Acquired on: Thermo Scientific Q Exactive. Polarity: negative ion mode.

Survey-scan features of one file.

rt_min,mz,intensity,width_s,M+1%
5.11,297.153,2.3e5,4,-
5.11,246.051,1.3e5,7,-
5.11,118.062,8.8e4,4,-
5.11,157.976,7.6e4,7,-
5.11,239.115,6.6e4,6,-
5.11,201.049,5.9e4,5,-
5.11,147.005,5.8e4,6,-
5.11,302.110,5.3e4,5,-
5.11,122.009,5.2e4,3,-
5.11,181.058,4.6e4,3,-
5.12,183.004,3.0e5,68,-
5.12,157.013,1.3e5,7,-
5.12,122.025,8.5e4,5,-
5.12,148.906,6.6e4,31,-
5.12,212.059,6.2e4,8,-
5.13,79.957,1.9e5,35,-
5.13,157.872,4.8e4,21,-
5.15,137.024,3.3e5,14,-
5.15,145.971,1.6e5,10,-
5.15,253.144,1.3e5,6,-
5.15,144.975,1.1e5,9,-
5.15,144.965,8.6e4,5,-
5.15,227.165,6.3e4,21,-
5.16,430.114,2.0e5,8,-
5.16,213.149,1.1e5,5,-
5.16,343.073,7.3e4,8,-
5.16,173.118,6.3e4,23,-
5.16,270.207,5.8e4,4,-
5.16,100.986,4.4e4,15,-
5.17,159.102,7.4e4,11,-
5.17,199.134,6.7e4,9,-
5.17,119.050,6.1e4,15,-
5.17,160.935,4.9e4,18,-
5.18,211.097,1.5e5,5,-
5.18,126.936,5.6e4,14,-
5.18,241.144,5.2e4,9,-
5.18,116.031,2.8e5,12,-
5.18,164.035,8.1e4,16,-
5.18,163.076,5.1e4,73,-
5.19,171.103,2.3e5,92,-
5.19,122.025,1.0e5,5,-
5.20,145.051,2.3e5,46,-
5.21,120.035,3.1e5,103,-
5.21,228.084,9.8e4,5,-
5.21,290.103,9.5e4,5,-
5.21,214.145,7.1e4,21,-
5.21,173.045,6.5e4,43,-
5.21,187.061,6.5e4,18,-
5.21,215.092,6.4e4,11,-
5.22,116.032,2.3e5,9,-
5.22,118.994,1.6e5,9,-
5.22,140.964,1.2e5,9,-
5.22,305.172,7.0e4,8,-
5.23,228.160,1.8e5,14,20
5.24,136.862,1.5e5,28,-
5.24,327.063,9.0e4,11,-
5.24,294.029,6.9e4,13,-
5.24,183.066,5.7e4,16,-
5.25,243.160,6.7e4,45,-
5.26,198.075,2.9e5,22,-
5.26,127.001,1.7e5,22,-
5.26,117.069,1.2e5,22,-
5.26,107.994,9.4e4,43,-
5.26,197.808,6.4e4,10,-
5.26,118.970,6.0e4,29,-
5.28,98.967,1.6e5,19,-
5.28,118.076,1.4e5,23,-
5.28,134.895,1.3e5,14,-
5.28,181.966,8.9e4,17,-
5.28,195.811,6.5e4,10,-
5.28,160.842,6.2e4,9,-
5.28,203.092,4.3e4,29,-
5.29,116.973,1.4e5,28,-
5.29,292.034,1.4e5,19,-
5.29,187.861,1.2e5,11,-
5.29,162.839,6.4e4,9,-
5.29,117.078,5.1e4,20,-
5.29,147.963,5.1e4,20,-
5.29,310.996,4.2e4,12,-
5.30,189.858,7.5e4,11,-
5.31,136.863,4.6e5,29,-
5.31,201.025,3.1e5,47,-
5.31,209.949,2.0e5,11,-
5.31,106.024,9.8e4,12,-
5.31,273.000,4.5e4,12,-
5.32,116.112,2.5e5,11,-
5.32,141.070,1.4e5,11,-
5.32,355.982,9.0e4,10,-
5.32,214.880,8.8e4,11,-
5.32,165.041,6.4e4,6,-
5.32,130.992,4.5e4,16,-
5.33,116.935,1.3e5,45,-
5.33,124.905,4.7e4,42,-
5.34,143.071,2.4e5,177,-
5.34,122.025,9.9e4,11,-
5.34,84.028,7.6e4,23,-
5.35,143.021,1.7e5,54,-
5.35,99.926,9.8e4,16,-
5.35,143.915,8.4e4,15,-
5.35,138.860,7.9e4,28,-
